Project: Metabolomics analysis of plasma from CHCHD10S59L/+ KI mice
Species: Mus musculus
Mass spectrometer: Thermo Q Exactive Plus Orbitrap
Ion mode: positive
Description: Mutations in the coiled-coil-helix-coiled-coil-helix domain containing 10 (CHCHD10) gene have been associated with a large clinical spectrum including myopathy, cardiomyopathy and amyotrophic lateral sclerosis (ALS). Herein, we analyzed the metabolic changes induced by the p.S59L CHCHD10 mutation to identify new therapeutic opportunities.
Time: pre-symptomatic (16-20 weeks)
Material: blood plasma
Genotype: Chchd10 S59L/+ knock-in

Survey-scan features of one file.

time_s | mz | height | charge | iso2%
393 | 210.111 | 6.6e5 | 1 | -
394 | 314.281 | 8.2e5 | 1 | -
394 | 336.263 | 2.8e5 | - | -
394 | 87.101 | 1.7e6 | 1 | -
395 | 325.249 | 3.0e5 | 1 | -
395 | 185.165 | 9.6e5 | 1 | -
395 | 312.041 | 6.8e5 | - | -
396 | 112.076 | 5.1e5 | 1 | -
397 | 579.428 | 3.2e5 | 1 | 11
399 | 116.108 | 2.0e6 | 1 | -
399 | 112.076 | 5.1e5 | - | -
400 | 200.090 | 9.9e5 | 1 | -
400 | 360.227 | 4.7e5 | 1 | -
400 | 172.095 | 9.8e5 | - | -
401 | 61.041 | 6.1e5 | - | -
401 | 74.061 | 4.2e5 | - | -
401 | 249.160 | 1.5e6 | 1 | -
402 | 226.046 | 2.1e6 | 1 | -
402 | 421.341 | 4.5e5 | 1 | -
402 | 119.050 | 1.3e6 | 1 | -
402 | 72.082 | 1.2e6 | - | -
402 | 210.111 | 3.8e5 | - | -
402 | 399.360 | 3.5e5 | 1 | -
402 | 126.067 | 2.9e5 | - | -
403 | 123.045 | 1.7e6 | 1 | -
403 | 147.044 | 8.6e5 | 1 | -
403 | 112.076 | 5.0e5 | - | -
403 | 95.050 | 3.5e5 | 1 | -
403 | 118.066 | 3.3e5 | 1 | -
403 | 242.020 | 8.5e5 | 1 | 6
403 | 437.315 | 3.0e5 | 1 | -
404 | 61.041 | 6.1e5 | - | -
404 | 579.429 | 3.0e5 | 1 | -
405 | 376.201 | 9.0e5 | 1 | 9
405 | 818.610 | 3.0e5 | 1 | 21
405 | 425.917 | 3.4e5 | 1 | 34
406 | 61.041 | 5.2e5 | - | -
407 | 208.014 | 1.2e6 | - | -
407 | 123.928 | 9.2e5 | - | -
407 | 294.844 | 1.9e6 | 1 | -
407 | 216.064 | 7.9e5 | 1 | -
407 | 442.797 | 5.6e5 | - | -
407 | 548.727 | 2.8e5 | - | -
408 | 712.655 | 2.1e6 | - | -
408 | 274.874 | 1.2e6 | 1 | 27
408 | 798.615 | 7.2e5 | 1 | -
408 | 280.819 | 5.0e5 | - | -
408 | 610.721 | 3.1e5 | - | -
408 | 528.757 | 3.1e5 | - | -
408 | 358.836 | 2.9e5 | - | -
408 | 112.896 | 1.2e6 | - | -
408 | 210.883 | 9.7e5 | - | -
408 | 61.041 | 4.3e5 | - | -
408 | 114.893 | 3.9e5 | - | -
408 | 378.806 | 2.8e5 | - | -
409 | 462.767 | 1.3e6 | 1 | -
409 | 83.061 | 7.2e5 | - | -
409 | 79.990 | 4.7e5 | - | -
409 | 190.912 | 3.6e5 | - | -
409 | 282.817 | 2.8e5 | - | -
409 | 526.759 | 5.9e5 | - | -
409 | 627.698 | 3.9e5 | - | -
409 | 376.808 | 1.6e6 | - | -
409 | 714.653 | 7.2e5 | 1 | 18
409 | 532.704 | 2.8e5 | - | -
409 | 123.928 | 1.1e6 | - | -
410 | 461.773 | 4.0e5 | - | -
410 | 188.069 | 5.7e5 | - | -
413 | 123.928 | 6.0e5 | - | -
413 | 86.061 | 4.9e5 | - | -
413 | 832.589 | 2.0e6 | 1 | -
413 | 804.533 | 6.6e5 | 1 | 18
413 | 818.609 | 6.5e5 | 1 | -
413 | 482.326 | 2.7e5 | - | -
413 | 820.624 | 8.4e5 | 1 | -
413 | 83.061 | 8.2e5 | - | -
413 | 61.041 | 4.9e5 | - | -
414 | 766.578 | 1.0e6 | 1 | 12
414 | 824.619 | 5.2e5 | 1 | 19
415 | 114.032 | 1.2e6 | - | -
415 | 83.061 | 8.4e5 | - | -
415 | 830.574 | 4.9e5 | 1 | -
415 | 112.896 | 1.0e6 | - | -
415 | 409.284 | 4.7e5 | 1 | -
415 | 376.201 | 2.0e6 | 1 | 7
415 | 125.000 | 2.8e5 | - | -
416 | 122.097 | 1.4e6 | - | -
416 | 60.045 | 3.3e5 | - | -
416 | 820.587 | 1.2e6 | 1 | 20
416 | 83.061 | 9.5e5 | - | -
416 | 309.932 | 5.3e5 | - | -
416 | 838.633 | 3.3e5 | 1 | -
416 | 822.637 | 3.2e5 | - | -
416 | 393.894 | 7.5e5 | 1 | 32
416 | 645.779 | 3.7e5 | - | -
416 | 61.041 | 5.6e5 | - | -
417 | 132.102 | 1.9e6 | - | -
417 | 832.560 | 5.4e5 | 1 | -
417 | 102.056 | 5.2e5 | - | -
417 | 125.000 | 4.5e5 | - | -
417 | 796.623 | 2.0e6 | 1 | 15
417 | 847.544 | 7.7e5 | - | -
417 | 151.062 | 7.4e5 | 1 | -
417 | 98.985 | 5.4e5 | - | -
417 | 86.061 | 5.1e5 | - | -
417 | 814.563 | 4.9e5 | 1 | -
418 | 531.428 | 2.8e5 | 1 | -
418 | 98.985 | 5.5e5 | - | -
419 | 830.550 | 7.2e5 | 1 | -
419 | 478.294 | 3.2e5 | 1 | -
419 | 83.061 | 8.3e5 | - | -
419 | 834.545 | 5.3e5 | 1 | 20
419 | 828.554 | 3.8e5 | 1 | -
419 | 122.097 | 1.3e6 | - | -
419 | 88.076 | 9.5e5 | - | -
420 | 794.570 | 2.7e5 | 1 | -
420 | 132.102 | 1.6e6 | - | -
420 | 98.985 | 5.2e5 | - | -
421 | 827.602 | 3.2e5 | - | -
421 | 83.061 | 1.1e6 | - | -
421 | 454.294 | 1.0e6 | 1 | -
421 | 786.586 | 4.4e5 | - | -
421 | 826.670 | 4.3e5 | 1 | -
421 | 125.000 | 6.4e5 | - | -
422 | 804.556 | 1.3e6 | 1 | -
422 | 122.097 | 1.4e6 | - | -
422 | 828.686 | 6.8e5 | 1 | -
422 | 826.600 | 5.6e5 | - | -
422 | 61.041 | 5.4e5 | - | -
423 | 850.574 | 1.5e6 | 1 | -
423 | 83.061 | 1.1e6 | 1 | -
423 | 806.546 | 7.5e5 | 1 | -
423 | 822.568 | 4.4e5 | 1 | -
423 | 86.097 | 3.5e5 | - | -
423 | 830.701 | 3.1e5 | 1 | -
423 | 818.512 | 2.0e6 | 1 | -
423 | 260.186 | 3.9e5 | 1 | -
423 | 800.655 | 1.3e6 | - | -
423 | 744.593 | 6.5e5 | 1 | 18
423 | 795.611 | 4.3e5 | - | -
423 | 237.087 | 4.2e5 | - | -
423 | 86.061 | 5.6e5 | - | -
423 | 766.579 | 3.1e5 | 1 | -
424 | 106.087 | 1.7e6 | 1 | -
424 | 88.076 | 1.1e6 | - | -
424 | 801.659 | 6.2e5 | - | -
424 | 122.097 | 1.2e6 | - | -
424 | 768.557 | 3.3e5 | 1 | -
424 | 124.087 | 2.8e5 | - | -
425 | 838.576 | 1.1e6 | 1 | 33
425 | 742.578 | 6.7e5 | 1 | -
425 | 836.599 | 4.5e5 | 1 | -
425 | 798.639 | 4.2e5 | 1 | -
425 | 835.591 | 7.9e5 | - | -
425 | 287.197 | 3.7e5 | - | -
426 | 802.670 | 1.3e6 | 1 | -
426 | 827.572 | 1.6e6 | - | -
426 | 173.092 | 5.3e5 | - | -
427 | 125.000 | 2.1e6 | - | -
427 | 798.603 | 1.5e6 | 1 | -
427 | 98.985 | 1.6e6 | - | -
427 | 798.567 | 1.0e6 | - | -
427 | 817.580 | 7.2e5 | - | -
427 | 787.181 | 4.3e5 | 1 | -
427 | 828.576 | 5.7e5 | - | -
428 | 809.585 | 1.6e6 | - | -
428 | 136.022 | 3.2e5 | - | -
428 | 856.548 | 2.8e5 | - | -
428 | 223.989 | 2.8e5 | - | -
428 | 799.571 | 6.5e5 | - | -
428 | 786.009 | 2.9e5 | - | -
428 | 770.609 | 1.4e6 | - | -
429 | 144.066 | 1.5e6 | - | -
429 | 106.087 | 1.4e6 | - | -
429 | 327.009 | 2.9e5 | - | -
429 | 770.572 | 2.0e6 | 1 | -
429 | 83.061 | 9.9e5 | - | -
429 | 810.581 | 7.1e5 | 1 | 24
429 | 771.612 | 7.0e5 | - | -
430 | 343.296 | 1.2e6 | 1 | -
430 | 814.562 | 9.4e5 | 1 | -
430 | 381.252 | 5.0e5 | - | -
430 | 810.544 | 1.9e6 | 1 | 43
430 | 88.076 | 9.5e5 | - | -
430 | 60.045 | 3.7e5 | - | -
430 | 794.511 | 6.2e5 | 1 | -
430 | 776.610 | 4.7e5 | - | -
430 | 112.896 | 3.4e5 | - | -
431 | 718.577 | 5.4e5 | - | -
431 | 830.556 | 4.4e5 | - | -
431 | 794.568 | 2.7e5 | - | -
431 | 144.066 | 1.3e6 | - | -
431 | 286.177 | 2.8e5 | - | -
431 | 112.076 | 7.0e5 | - | -
432 | 144.066 | 1.6e6 | - | -
432 | 759.030 | 3.0e5 | - | -
432 | 583.354 | 2.7e5 | - | -
433 | 158.081 | 1.8e6 | - | -
433 | 104.108 | 3.7e5 | - | -
433 | 758.030 | 6.8e5 | - | -
